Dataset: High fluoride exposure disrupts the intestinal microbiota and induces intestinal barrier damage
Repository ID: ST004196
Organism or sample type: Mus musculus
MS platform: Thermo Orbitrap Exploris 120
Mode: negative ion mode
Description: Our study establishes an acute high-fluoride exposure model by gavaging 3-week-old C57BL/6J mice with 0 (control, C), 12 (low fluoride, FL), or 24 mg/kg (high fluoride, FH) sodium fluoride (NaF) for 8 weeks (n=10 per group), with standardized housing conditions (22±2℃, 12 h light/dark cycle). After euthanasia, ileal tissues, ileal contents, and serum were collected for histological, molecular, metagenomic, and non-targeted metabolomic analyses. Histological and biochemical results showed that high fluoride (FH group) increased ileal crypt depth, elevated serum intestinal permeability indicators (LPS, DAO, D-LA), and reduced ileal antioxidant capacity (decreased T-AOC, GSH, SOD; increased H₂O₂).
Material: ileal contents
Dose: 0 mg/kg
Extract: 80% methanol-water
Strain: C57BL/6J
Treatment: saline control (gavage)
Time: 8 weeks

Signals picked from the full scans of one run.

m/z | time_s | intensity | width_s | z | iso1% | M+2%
311.1680 | 286 | 6.8e5 | 11 | - | - | -
691.2678 | 286 | 6.5e5 | 2 | - | - | -
353.2322 | 286 | 5.7e5 | 5 | - | - | -
378.2313 | 286 | 5.4e5 | 5 | - | - | -
200.8584 | 286 | 4.9e5 | 10 | - | - | -
90.6193 | 286 | 1.6e6 | 2 | - | - | -
837.5477 | 286 | 1.2e6 | 2 | 1 | 50 | -
801.5495 | 286 | 7.8e5 | 2 | 1 | 42 | -
999.6289 | 286 | 7.1e5 | 2 | - | - | -
657.3202 | 286 | 6.4e5 | 3 | - | - | -
453.3380 | 286 | 5.7e5 | 2 | - | - | -
932.5843 | 286 | 5.4e5 | 3 | - | - | -
997.6136 | 286 | 5.3e5 | 2 | 1 | 75 | -
446.2901 | 286 | 5.1e5 | 3 | - | - | -
372.1840 | 287 | 1.6e6 | 7 | - | - | -
439.2690 | 287 | 1.5e6 | 2 | 1 | 25 | -
222.0826 | 287 | 1.5e6 | 8 | - | - | -
526.3216 | 287 | 1.3e6 | 4 | 1 | 36 | -
558.3367 | 287 | 1.2e6 | 5 | - | - | -
827.5285 | 287 | 8.6e5 | 3 | 1 | 57 | -
297.6141 | 287 | 7.2e5 | 3 | 2 | 35 | -
829.5444 | 287 | 1.9e6 | 2 | 1 | 57 | -
297.1178 | 287 | 1.8e6 | 10 | - | - | -
631.2413 | 287 | 9.4e5 | 2 | 1 | 34 | -
393.2635 | 287 | 7.7e5 | 3 | 1 | 33 | -
816.0674 | 287 | 7.0e5 | 2 | - | - | -
214.8588 | 287 | 6.1e5 | 10 | - | - | -
218.8519 | 287 | 5.0e5 | 9 | - | - | -
799.5340 | 287 | 4.5e5 | 2 | - | - | -
871.5914 | 287 | 2.9e6 | 2 | 1 | 49 | -
620.2885 | 287 | 1.8e6 | 3 | 1 | 44 | -
928.6492 | 287 | 1.7e6 | 2 | 1 | 49 | 19
563.2307 | 287 | 1.6e6 | 3 | 1 | 43 | -
459.2954 | 287 | 7.0e5 | 2 | - | - | -
869.5764 | 287 | 2.2e6 | 3 | 1 | 57 | -
596.2345 | 287 | 1.4e6 | 3 | - | - | -
886.5841 | 287 | 1.2e6 | 2 | 1 | 65 | 38
847.5113 | 287 | 8.1e5 | 3 | - | - | -
486.3423 | 287 | 4.9e5 | 3 | - | - | -
962.6343 | 288 | 2.9e6 | 2 | 1 | 52 | 24
321.2063 | 288 | 2.8e6 | 2 | 1 | 24 | -
436.2776 | 288 | 1.1e6 | 3 | - | - | -
884.5693 | 288 | 9.5e5 | 2 | 1 | 67 | -
793.5245 | 288 | 6.7e5 | 3 | 1 | 50 | -
255.1596 | 288 | 1.3e6 | 3 | 1 | 22 | -
260.1082 | 288 | 1.1e6 | 8 | - | - | -
881.6116 | 288 | 9.0e5 | 3 | - | - | -
597.2371 | 288 | 7.0e5 | 3 | - | - | -
289.1205 | 288 | 5.9e5 | 9 | - | - | -
526.3021 | 289 | 8.9e5 | 4 | - | - | -
305.6256 | 289 | 7.7e5 | 6 | - | - | -
387.2531 | 289 | 7.2e5 | 3 | 1 | 33 | -
449.2896 | 289 | 6.2e5 | 3 | 1 | 28 | -
590.3244 | 289 | 5.9e5 | 2 | - | - | -
675.2074 | 289 | 5.1e5 | 2 | - | - | -
473.3262 | 289 | 2.5e6 | 3 | 1 | 36 | -
895.5907 | 289 | 4.7e5 | 4 | 1 | 58 | -
487.3056 | 289 | 2.9e6 | 3 | 1 | 32 | -
495.3310 | 289 | 9.6e5 | 4 | 1 | 26 | -
545.3138 | 289 | 6.4e5 | 5 | 1 | 35 | -
893.5752 | 289 | 6.0e5 | 3 | 1 | 63 | -
594.2402 | 289 | 5.5e5 | 7 | - | - | -
571.3461 | 289 | 4.7e5 | 7 | - | - | -
505.3271 | 289 | 4.7e5 | 2 | - | - | -
495.2954 | 289 | 2.6e6 | 2 | 1 | 35 | -
926.6334 | 289 | 1.9e6 | 4 | 1 | 57 | -
243.1597 | 289 | 1.4e6 | 2 | - | - | -
317.6398 | 289 | 8.5e5 | 8 | - | - | -
393.1940 | 289 | 4.6e5 | 2 | - | - | -
179.0557 | 290 | 8.7e5 | 13 | - | - | -
265.1439 | 290 | 8.5e5 | 3 | - | - | -
924.6200 | 290 | 2.5e6 | 3 | 1 | 54 | -
574.2954 | 290 | 8.0e5 | 3 | - | - | -
393.2270 | 290 | 6.5e5 | 3 | - | - | -
515.3031 | 290 | 3.6e6 | 3 | 1 | 30 | -
944.5881 | 290 | 1.6e6 | 1 | 1 | 72 | -
946.6027 | 290 | 1.1e6 | 1 | 1 | 66 | 32
237.1161 | 290 | 5.4e5 | 7 | - | - | -
478.2623 | 290 | 5.1e5 | 5 | - | - | -
581.2401 | 290 | 4.7e5 | 2 | - | - | -
501.3203 | 291 | 1.2e6 | 3 | 1 | 44 | -
910.6407 | 291 | 8.0e5 | 1 | 1 | 62 | -
396.1839 | 291 | 6.4e5 | 5 | - | - | -
534.2862 | 291 | 6.4e5 | 5 | - | - | -
526.3220 | 291 | 5.0e5 | 1 | - | - | -
930.6147 | 291 | 8.2e5 | 2 | 1 | 56 | -
193.0866 | 291 | 7.4e5 | 2 | - | - | -
578.2427 | 291 | 6.0e5 | 3 | - | - | -
535.2903 | 291 | 5.6e5 | 4 | - | - | -
907.5926 | 291 | 5.3e5 | 3 | - | - | -
478.3166 | 291 | 3.5e6 | 2 | 1 | 35 | -
88.6181 | 291 | 1.2e6 | 2 | - | - | -
829.5818 | 291 | 9.0e5 | 2 | 1 | 66 | -
833.5220 | 291 | 7.1e5 | 6 | 1 | 62 | -
88.7296 | 291 | 6.1e5 | 3 | - | - | -
446.2903 | 291 | 4.6e5 | 3 | - | - | -
489.2148 | 291 | 4.4e5 | 2 | - | - | -
525.2517 | 291 | 3.7e6 | 6 | 1 | 26 | -
87.0649 | 291 | 1.9e6 | 2 | - | - | -
819.5517 | 291 | 1.5e6 | 2 | 1 | 69 | 57
427.2609 | 291 | 1.2e6 | 2 | 1 | 37 | 28
509.2212 | 291 | 8.1e5 | 2 | 1 | 38 | -
88.8421 | 291 | 5.7e5 | 3 | - | - | -
736.5177 | 291 | 5.1e5 | 10 | 1 | 72 | -
459.2718 | 291 | 4.9e5 | 3 | - | - | -
522.3251 | 292 | 2.7e6 | 3 | 1 | 39 | -
781.5605 | 292 | 2.6e6 | 2 | 1 | 42 | -
359.1886 | 292 | 1.4e6 | 12 | - | - | -
588.3087 | 292 | 1.1e6 | 2 | 1 | 34 | 40
128.0099 | 292 | 6.7e5 | 11 | - | - | -
776.5130 | 292 | 6.2e5 | 5 | - | - | -
650.2630 | 292 | 5.2e5 | 2 | - | - | -
865.6181 | 292 | 4.9e5 | 2 | - | - | -
688.9086 | 292 | 4.8e5 | 1 | 2 | 72 | -
857.6054 | 292 | 4.6e5 | 2 | - | - | -
117.9284 | 292 | 3.4e6 | 3 | - | - | -
217.8534 | 292 | 1.2e6 | 10 | - | - | -
591.1345 | 292 | 1.0e6 | 3 | 1 | 46 | -
492.7626 | 292 | 1.0e6 | 3 | 2 | 59 | -
389.2684 | 292 | 8.0e5 | 2 | 1 | 34 | -
401.1264 | 292 | 7.5e5 | 6 | - | - | -
539.2153 | 292 | 6.3e5 | 3 | - | - | -
622.2499 | 292 | 5.5e5 | 3 | - | - | -
506.3477 | 292 | 2.6e6 | 2 | 1 | 34 | -
795.5397 | 292 | 1.8e6 | 6 | 1 | 61 | -
465.3217 | 292 | 1.7e6 | 2 | 1 | 34 | -
255.1597 | 292 | 1.1e6 | 2 | - | - | -
624.2232 | 292 | 5.5e5 | 10 | - | - | -
473.2517 | 292 | 1.2e6 | 10 | 1 | 30 | -
871.5893 | 292 | 1.1e6 | 2 | 1 | 75 | -
847.5111 | 292 | 8.3e5 | 1 | - | - | -
521.2049 | 292 | 7.6e5 | 1 | - | - | -
90.1714 | 292 | 7.3e5 | 1 | - | - | -
933.5400 | 292 | 5.7e5 | 1 | - | - | -
424.2191 | 292 | 5.3e5 | 3 | - | - | -
494.2938 | 292 | 5.1e5 | 2 | - | - | -
863.5331 | 292 | 4.9e5 | 1 | - | - | -
277.7696 | 292 | 4.6e5 | 1 | - | - | -
468.2593 | 293 | 2.5e6 | 2 | - | - | -
877.5117 | 293 | 1.7e6 | 1 | 1 | 48 | -
528.2706 | 293 | 1.2e6 | 3 | - | - | -
611.3689 | 293 | 5.0e5 | 2 | - | - | -
571.2926 | 293 | 4.5e5 | 3 | - | - | -
90.3953 | 293 | 2.4e6 | 2 | - | - | -
849.5255 | 293 | 1.3e6 | 1 | 1 | 50 | -
385.3060 | 293 | 1.1e6 | 3 | - | - | -
607.1292 | 293 | 6.6e5 | 1 | - | - | -
423.2743 | 293 | 6.6e5 | 1 | - | - | -
939.5853 | 293 | 1.3e6 | 2 | - | - | -
500.7596 | 293 | 1.3e6 | 1 | - | - | -
881.5347 | 293 | 1.1e6 | 6 | - | - | -
932.5838 | 293 | 8.6e5 | 1 | - | - | -
936.5547 | 293 | 7.6e5 | 2 | - | - | -
113.3220 | 293 | 7.6e5 | 1 | - | - | -
704.9025 | 294 | 1.4e6 | 5 | 2 | 59 | -
237.1124 | 294 | 1.1e6 | 3 | - | - | -
486.1982 | 294 | 1.3e6 | 7 | - | - | -
793.5935 | 294 | 8.1e5 | 1 | - | - | -
629.3720 | 294 | 2.0e6 | 3 | 2 | 93 | -
817.4915 | 294 | 1.7e6 | 3 | - | - | -
528.2206 | 294 | 8.4e5 | 2 | - | - | -
113.3213 | 294 | 8.3e5 | 3 | - | - | -
425.2277 | 294 | 1.5e6 | 3 | - | - | -
133.9233 | 294 | 7.5e5 | 3 | - | - | -
203.8941 | 295 | 3.0e6 | 4 | - | - | -
90.9536 | 295 | 2.2e6 | 3 | - | - | -
523.2205 | 295 | 1.8e6 | 4 | - | - | -
915.4887 | 295 | 1.6e6 | 4 | - | - | -
203.8875 | 295 | 1.0e6 | 4 | - | - | -
816.6982 | 295 | 2.0e6 | 3 | - | - | -
204.1450 | 295 | 1.7e6 | 4 | - | - | -
878.5641 | 295 | 9.5e5 | 2 | - | - | -
301.1472 | 295 | 7.6e5 | 8 | - | - | -
391.1781 | 295 | 6.8e5 | 3 | - | - | -
112.9370 | 296 | 8.2e5 | 4 | - | - | -
505.2098 | 296 | 1.6e6 | 4 | - | - | -
462.1976 | 296 | 1.2e6 | 10 | - | - | -
818.6260 | 296 | 9.7e5 | 3 | - | - | -
90.3953 | 296 | 2.5e6 | 3 | - | - | -
916.4922 | 296 | 1.1e6 | 4 | - | - | -
811.5335 | 296 | 1.4e6 | 3 | - | - | -
705.4051 | 296 | 1.2e6 | 2 | - | - | -
856.5943 | 296 | 1.0e6 | 2 | - | - | -
113.3222 | 296 | 8.7e5 | 3 | - | - | -
933.4983 | 297 | 1.3e6 | 2 | - | - | -
565.2459 | 297 | 1.0e6 | 3 | - | - | -
871.5939 | 297 | 1.0e6 | 2 | - | - | -
88.9531 | 297 | 1.9e6 | 1 | - | - | -
503.2569 | 297 | 7.0e5 | 3 | - | - | -
880.5327 | 297 | 3.2e6 | 5 | - | - | -
932.5851 | 297 | 1.3e6 | 2 | - | - | -
538.3518 | 297 | 8.6e5 | 2 | - | - | -
335.1859 | 297 | 6.5e5 | 3 | - | - | -
449.2535 | 297 | 6.2e5 | 4 | - | - | -
511.3266 | 297 | 5.9e5 | 2 | - | - | -
501.2654 | 297 | 5.1e5 | 3 | - | - | -
461.3108 | 298 | 3.0e6 | 2 | 1 | 30 | -
935.5535 | 298 | 2.4e6 | 11 | 1 | 58 | -
87.1758 | 298 | 2.0e6 | 1 | - | - | -
857.6096 | 298 | 1.9e6 | 3 | - | - | -
88.8402 | 298 | 1.2e6 | 2 | - | - | -
222.0825 | 298 | 8.0e5 | 11 | - | - | -
835.5474 | 298 | 1.1e6 | 1 | - | - | -
484.2760 | 298 | 5.9e5 | 2 | - | - | -
781.5603 | 298 | 2.2e6 | 2 | 1 | 50 | -
985.6500 | 298 | 1.5e6 | 2 | 1 | 84 | -
613.3761 | 298 | 6.7e5 | 2 | - | - | -
417.2304 | 298 | 4.9e5 | 2 | - | - | -
819.5522 | 298 | 3.1e6 | 3 | 1 | 60 | 74
87.0633 | 298 | 1.6e6 | 2 | - | - | -
489.2143 | 298 | 1.3e6 | 3 | 1 | 41 | -
87.2877 | 298 | 1.2e6 | 2 | - | - | -
109.3236 | 298 | 7.6e5 | 2 | - | - | -
663.2110 | 298 | 5.9e5 | 2 | - | - | -
693.2822 | 298 | 5.8e5 | 2 | - | - | -
863.5332 | 299 | 3.1e6 | 3 | 1 | 48 | 22
525.2518 | 299 | 1.9e6 | 4 | 1 | 30 | -
483.2722 | 299 | 1.9e6 | 15 | - | - | -
596.3613 | 299 | 1.2e6 | 2 | - | - | -
885.5024 | 299 | 8.4e5 | 3 | - | - | -
536.3582 | 299 | 7.9e5 | 2 | - | - | -
455.2463 | 299 | 7.1e5 | 5 | - | - | -
532.3016 | 299 | 7.0e5 | 4 | - | - | -
499.3063 | 299 | 6.7e5 | 2 | - | - | -
437.5268 | 299 | 4.5e5 | 1 | - | - | -
327.2171 | 299 | 2.1e6 | 3 | 1 | 30 | -
549.2499 | 299 | 5.1e5 | 2 | - | - | -
883.5006 | 299 | 5.1e5 | 2 | - | - | -
467.2640 | 299 | 1.3e6 | 3 | 1 | 29 | -
805.5589 | 299 | 9.6e5 | 3 | 1 | 54 | -
688.9081 | 299 | 6.6e5 | 3 | 2 | 98 | -
841.6162 | 299 | 4.9e5 | 2 | - | - | -
578.2173 | 299 | 4.5e5 | 2 | - | - | -
919.5583 | 299 | 1.7e6 | 3 | 1 | 60 | -
459.2719 | 299 | 1.5e6 | 3 | 1 | 38 | -
305.1240 | 299 | 1.3e6 | 19 | - | - | -
539.2156 | 299 | 1.2e6 | 3 | 1 | 30 | 33
492.7627 | 299 | 1.2e6 | 3 | - | - | -
632.3001 | 299 | 9.2e5 | 2 | - | - | -
863.6005 | 299 | 6.9e5 | 3 | - | - | -
887.5009 | 299 | 4.6e5 | 1 | - | - | -
480.2779 | 299 | 4.5e5 | 3 | - | - | -
777.5298 | 300 | 3.5e6 | 1 | 1 | 57 | 24
552.3320 | 300 | 2.3e6 | 3 | - | - | -
591.1352 | 300 | 1.9e6 | 2 | 1 | 51 | -
840.5981 | 300 | 7.6e5 | 2 | - | - | -
727.2382 | 300 | 6.4e5 | 2 | 1 | 61 | -
200.8585 | 300 | 5.4e5 | 10 | - | - | -
402.2309 | 300 | 4.7e5 | 3 | - | - | -
652.2566 | 300 | 4.6e5 | 2 | - | - | -
217.8534 | 300 | 1.5e6 | 9 | - | - | -
214.8589 | 300 | 8.0e5 | 4 | - | - | -
443.2780 | 300 | 6.2e5 | 5 | - | - | -
222.0929 | 300 | 5.9e5 | 4 | - | - | -
277.7696 | 300 | 5.8e5 | 8 | - | - | -
484.7645 | 300 | 4.8e5 | 3 | - | - | -
431.2428 | 300 | 2.4e6 | 2 | 1 | 27 | -
404.2467 | 300 | 1.1e6 | 10 | - | - | -
649.3793 | 300 | 1.1e6 | 2 | 1 | 39 | -
485.1632 | 300 | 6.4e5 | 2 | - | - | -
414.2851 | 300 | 5.1e5 | 2 | - | - | -
421.2123 | 300 | 4.6e5 | 1 | - | - | -
548.2311 | 301 | 3.0e6 | 3 | 1 | 41 | 11
793.5242 | 301 | 1.2e6 | 3 | 1 | 61 | -
495.3321 | 301 | 9.1e5 | 3 | - | - | -
129.0555 | 301 | 7.7e5 | 29 | - | - | -
305.6256 | 301 | 4.5e5 | 10 | - | - | -
872.6060 | 301 | 8.6e5 | 2 | - | - | -
501.3205 | 301 | 6.7e5 | 3 | 1 | 30 | -
593.3334 | 301 | 3.8e6 | 3 | 1 | 39 | 12
513.2884 | 301 | 2.6e6 | 19 | 1 | 48 | -
257.1754 | 301 | 1.1e6 | 3 | 1 | 13 | -
856.5928 | 301 | 1.1e6 | 3 | - | - | -
288.6189 | 301 | 1.1e6 | 6 | - | - | -
519.3317 | 301 | 8.4e5 | 2 | - | - | -
462.3215 | 301 | 6.4e5 | 3 | 1 | 43 | -
516.2900 | 302 | 2.7e6 | 2 | 1 | 24 | 28
556.3399 | 302 | 1.7e6 | 2 | 1 | 36 | 34
505.3162 | 302 | 1.5e6 | 3 | 1 | 37 | -
297.1178 | 302 | 1.1e6 | 22 | - | - | -
912.6556 | 302 | 1.1e6 | 2 | 1 | 61 | -
362.2902 | 302 | 1.0e6 | 2 | - | - | -
481.3163 | 302 | 8.4e5 | 2 | 1 | 30 | -
924.5778 | 302 | 6.2e5 | 2 | 1 | 53 | 32
349.2146 | 302 | 4.6e5 | 2 | - | - | -
888.6010 | 302 | 2.8e6 | 2 | 1 | 65 | 21
517.3162 | 302 | 2.5e6 | 3 | 1 | 29 | -
433.2589 | 302 | 2.4e6 | 3 | 1 | 26 | -
504.3685 | 302 | 1.4e6 | 3 | 1 | 39 | -
879.5963 | 302 | 1.2e6 | 2 | 1 | 55 | 19
543.3123 | 302 | 5.9e5 | 2 | 1 | 28 | -
571.2361 | 302 | 5.4e5 | 3 | 1 | 46 | -
487.3056 | 302 | 5.1e5 | 3 | - | - | -
297.6148 | 302 | 4.9e5 | 2 | - | - | -
545.3141 | 302 | 3.0e6 | 8 | - | - | -
591.3184 | 302 | 9.6e5 | 3 | - | - | -
453.3178 | 302 | 7.9e5 | 8 | - | - | -
518.3480 | 302 | 7.0e5 | 2 | 1 | 29 | -
873.5981 | 302 | 6.3e5 | 6 | - | - | -
638.2779 | 302 | 5.3e5 | 4 | 1 | 64 | -
479.2641 | 302 | 5.2e5 | 2 | - | - | -
296.6164 | 302 | 3.3e6 | 23 | - | - | -
349.2373 | 302 | 1.3e6 | 3 | 1 | 30 | -
507.3316 | 302 | 4.6e5 | 5 | - | - | -
807.6078 | 303 | 5.9e5 | 2 | 1 | 53 | -
317.6399 | 303 | 5.6e5 | 6 | - | - | -
399.3219 | 303 | 3.2e6 | 2 | 1 | 27 | -
538.3526 | 303 | 3.0e6 | 3 | 1 | 37 | -
283.0674 | 303 | 5.6e5 | 9 | - | - | -
493.3363 | 303 | 1.6e6 | 3 | 1 | 29 | -
90.6193 | 303 | 7.9e5 | 3 | - | - | -
622.3345 | 303 | 5.7e5 | 3 | 1 | 57 | -
907.5949 | 303 | 7.5e5 | 3 | 1 | 57 | -
617.3434 | 303 | 7.5e5 | 3 | - | - | -
374.1997 | 303 | 6.0e5 | 13 | - | - | -
555.2956 | 303 | 6.0e5 | 3 | - | - | -
849.5277 | 303 | 5.4e5 | 3 | - | - | -
419.3157 | 303 | 5.2e5 | 3 | 1 | 36 | -
88.6176 | 303 | 5.2e5 | 1 | - | - | -
574.2942 | 303 | 5.0e5 | 2 | 2 | 47 | -
599.2299 | 303 | 4.9e5 | 3 | - | - | -
871.5916 | 303 | 4.9e5 | 3 | - | - | -
590.3243 | 304 | 3.1e6 | 3 | 1 | 37 | 40
487.2468 | 304 | 1.1e6 | 3 | 1 | 23 | 34
833.5311 | 304 | 1.1e6 | 3 | 1 | 48 | -
652.2811 | 304 | 1.1e6 | 3 | 1 | 34 | -
960.6184 | 304 | 9.9e5 | 3 | 1 | 70 | -
553.3358 | 304 | 8.9e5 | 3 | - | - | -
700.2769 | 304 | 7.9e5 | 2 | 1 | 55 | 52
106.9605 | 304 | 7.9e5 | 2 | - | - | -
72.6976 | 304 | 7.6e5 | 3 | - | - | -
457.2583 | 304 | 6.5e5 | 4 | 1 | 41 | -
107.0720 | 304 | 5.5e5 | 2 | - | - | -
937.5692 | 304 | 3.6e6 | 6 | - | - | -
713.4624 | 304 | 7.6e5 | 3 | - | - | -
695.4517 | 304 | 5.5e5 | 2 | - | - | -
408.1839 | 304 | 5.1e5 | 3 | - | - | -
890.5855 | 304 | 4.9e5 | 1 | - | - | -
505.2101 | 304 | 9.7e5 | 3 | - | - | -
416.2909 | 304 | 9.1e5 | 2 | - | - | -
815.5256 | 304 | 9.1e5 | 3 | 1 | 68 | 47
88.6181 | 304 | 9.0e5 | 2 | - | - | -
90.7308 | 304 | 5.7e5 | 4 | - | - | -
452.2655 | 305 | 1.7e6 | 3 | - | - | -
305.1751 | 305 | 1.6e6 | 3 | 1 | 25 | -
351.1805 | 305 | 1.2e6 | 3 | - | - | -
919.5577 | 305 | 1.0e6 | 3 | 1 | 65 | -
537.1994 | 305 | 5.2e5 | 4 | - | - | -
795.5396 | 305 | 1.2e6 | 4 | 1 | 79 | -
90.6193 | 305 | 9.7e5 | 3 | - | - | -
453.3262 | 305 | 9.5e5 | 8 | - | - | -
260.1083 | 305 | 8.6e5 | 19 | - | - | -
225.0612 | 305 | 5.7e5 | 65 | - | - | -
938.5729 | 305 | 2.1e6 | 6 | 1 | 35 | -
179.0558 | 305 | 8.7e5 | 66 | - | - | -
531.2821 | 305 | 8.1e5 | 5 | - | - | -
453.2510 | 305 | 6.5e5 | 8 | - | - | -
589.1186 | 305 | 5.1e5 | 3 | - | - | -
915.4909 | 305 | 4.7e5 | 7 | - | - | -
917.5436 | 305 | 4.7e5 | 3 | - | - | -
546.3185 | 305 | 1.4e6 | 7 | - | - | -
785.5552 | 305 | 1.3e6 | 2 | 1 | 51 | 18
607.1294 | 305 | 1.1e6 | 6 | 1 | 53 | 19
453.2428 | 305 | 8.8e5 | 8 | - | - | -
818.5755 | 305 | 8.7e5 | 8 | - | - | -
208.0772 | 305 | 7.2e5 | 3 | - | - | -
489.3214 | 305 | 6.7e5 | 4 | 1 | 49 | -
703.5135 | 305 | 6.5e5 | 2 | - | - | -
423.2739 | 305 | 5.1e5 | 3 | - | - | -
407.2441 | 305 | 4.6e5 | 8 | - | - | -
475.2667 | 306 | 1.5e6 | 3 | 1 | 31 | -
851.5423 | 306 | 1.5e6 | 7 | 1 | 49 | 43
440.2894 | 306 | 1.2e6 | 2 | 1 | 32 | -
464.2903 | 306 | 7.1e5 | 2 | - | - | -
536.2990 | 306 | 5.1e5 | 10 | - | - | -
446.2358 | 306 | 4.5e5 | 3 | 1 | 37 | -
433.2587 | 306 | 2.5e6 | 3 | 1 | 31 | -
721.5246 | 306 | 1.3e6 | 2 | 1 | 42 | -
413.1627 | 306 | 5.9e5 | 2 | - | - | -
843.6199 | 306 | 5.9e5 | 2 | 1 | 42 | -
279.7665 | 306 | 5.3e5 | 3 | - | - | -
331.1037 | 306 | 5.3e5 | 9 | - | - | -
294.1820 | 306 | 4.5e5 | 21 | - | - | -
197.8075 | 306 | 2.1e6 | 3 | - | - | -
483.3332 | 306 | 1.3e6 | 2 | 1 | 32 | -
398.1996 | 306 | 9.7e5 | 10 | - | - | -
724.3229 | 306 | 7.8e5 | 9 | - | - | -
311.2222 | 306 | 5.5e5 | 4 | - | - | -
195.8105 | 307 | 1.8e6 | 3 | - | - | -
199.8046 | 307 | 1.1e6 | 3 | - | - | -
555.2105 | 307 | 8.8e5 | 8 | 1 | 30 | -
379.1758 | 307 | 5.9e5 | 2 | - | - | -
477.3213 | 307 | 5.4e5 | 3 | - | - | -
459.3330 | 307 | 2.4e6 | 2 | 1 | 27 | -
117.9284 | 307 | 3.5e6 | 2 | - | - | -
471.3104 | 307 | 1.7e6 | 2 | 1 | 36 | -
723.3195 | 307 | 1.6e6 | 9 | - | - | -
517.3165 | 307 | 1.4e6 | 2 | 1 | 27 | -
419.3157 | 307 | 9.5e5 | 2 | 1 | 32 | -
499.1997 | 307 | 2.9e6 | 8 | 1 | 30 | -
